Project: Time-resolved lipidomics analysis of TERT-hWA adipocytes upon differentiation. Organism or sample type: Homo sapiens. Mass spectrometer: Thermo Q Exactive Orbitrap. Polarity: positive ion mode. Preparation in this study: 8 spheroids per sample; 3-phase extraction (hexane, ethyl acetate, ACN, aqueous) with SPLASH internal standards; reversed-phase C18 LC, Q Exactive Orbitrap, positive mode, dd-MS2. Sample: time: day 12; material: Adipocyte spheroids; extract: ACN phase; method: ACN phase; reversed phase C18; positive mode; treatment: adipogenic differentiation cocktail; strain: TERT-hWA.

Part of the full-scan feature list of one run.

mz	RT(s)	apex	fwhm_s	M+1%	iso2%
845.8001	1166	4.9e4	189	-	-
326.2542	1169	5.0e4	59	-	-
399.2003	1169	4.7e4	45	-	-
348.2021	1169	4.1e4	61	-	-
448.3508	1169	4.0e4	43	-	-
276.2173	1171	5.7e4	600	-	-
427.8471	1171	4.8e4	338	-	-
379.2529	1171	4.5e4	48	-	-
538.1638	1171	4.2e4	67	-	-
886.7688	1174	7.5e4	725	-	-
841.6688	1174	6.8e4	11	-	-
954.7567	1174	4.5e4	27	-	-
295.1900	1174	4.1e4	67	-	-
369.2977	1177	4.4e4	51	-	-
544.8924	1177	4.4e4	67	-	-
358.8543	1177	4.3e4	24	-	-
828.8107	1179	1.5e5	886	-	-
898.7897	1179	1.2e5	19	72	-
903.7416	1179	1.1e5	16	-	-
700.6282	1179	1.1e5	19	-	-
514.8763	1179	5.8e4	799	-	-
888.7661	1179	4.8e4	24	-	-
289.1778	1179	4.3e4	13	-	-
271.0331	1182	7.2e4	842	-	-
310.2006	1182	5.2e4	218	-	-
252.2173	1182	4.9e4	194	-	-
479.3940	1182	4.8e4	88	-	-
799.6793	1182	4.8e4	19	-	-
267.2320	1182	4.4e4	32	-	-
851.7108	1185	7.3e4	29	-	-
480.1584	1185	5.4e4	276	-	-
385.2925	1185	4.9e4	51	-	-
301.1630	1185	4.4e4	21	-	-
872.7707	1188	9.9e4	19	-	-
877.7260	1188	9.7e4	29	83	-
964.7860	1188	8.0e4	817	-	-
438.3488	1188	4.5e4	37	-	-
538.8003	1188	4.0e4	40	-	-
768.7088	1190	5.3e4	11	-	-
315.1498	1190	4.9e4	149	-	-
352.2336	1190	4.9e4	133	-	-
420.2600	1190	4.8e4	160	-	-
271.2271	1196	5.7e4	303	-	-
322.2228	1196	4.6e4	61	-	-
400.2973	1196	4.6e4	19	-	-
601.4721	1196	4.3e4	27	-	-
431.9179	1198	1.2e5	908	-	-
378.9008	1198	9.3e4	895	-	-
321.2056	1198	5.5e4	59	-	-
285.1691	1198	5.3e4	157	-	-
300.1137	1198	4.7e4	112	-	-
563.3708	1198	4.4e4	59	-	-
322.2955	1198	3.9e4	19	-	-
567.8927	1201	7.5e4	831	-	-
672.5262	1201	4.5e4	90	-	-
672.7780	1201	4.4e4	27	-	-
318.1186	1201	4.1e4	16	-	-
464.2936	1201	4.1e4	21	-	-
344.2069	1201	3.9e4	13	-	-
489.8766	1204	4.9e4	80	-	-
439.8722	1204	4.6e4	32	-	-
613.1837	1204	4.3e4	77	-	-
304.2123	1206	4.4e4	50	-	-
341.2668	1206	4.1e4	37	-	-
562.5205	1209	4.9e4	24	-	-
604.7904	1209	4.5e4	16	-	-
289.1775	1209	4.3e4	13	-	-
582.5941	1209	4.0e4	27	-	-
974.8150	1212	7.0e4	738	-	-
286.2743	1212	4.4e4	45	-	-
426.2185	1212	4.1e4	16	-	-
693.8368	1214	5.0e4	88	-	-
896.7984	1217	1.1e5	860	-	-
427.2462	1217	5.5e4	495	-	-
305.1722	1217	4.6e4	35	-	-
457.3502	1217	4.1e4	29	-	-
432.9191	1220	4.8e4	37	-	-
431.2386	1220	4.3e4	32	-	-
446.8883	1222	8.6e4	916	-	-
731.8437	1222	4.9e4	19	-	-
337.1625	1222	4.9e4	85	-	-
274.1885	1222	4.8e4	93	-	-
319.2845	1222	4.8e4	53	-	-
258.2068	1222	4.8e4	82	-	-
399.2001	1225	5.0e4	42	-	-
701.4088	1225	4.8e4	16	-	-
334.2951	1225	4.5e4	29	-	-
833.2428	1225	4.0e4	24	-	-
381.3413	1228	5.1e4	75	-	-
257.1747	1228	5.0e4	16	-	-
291.1569	1228	4.6e4	35	-	-
377.3268	1230	5.9e4	383	-	-
318.1188	1230	4.0e4	29	-	-
399.1785	1233	6.3e4	850	-	-
274.1713	1233	6.1e4	728	-	-
350.2177	1233	4.5e4	24	-	-
557.8635	1233	4.3e4	19	-	-
267.2686	1233	4.2e4	29	-	-
702.5370	1238	5.7e4	82	-	-
346.0320	1238	4.6e4	24	-	-
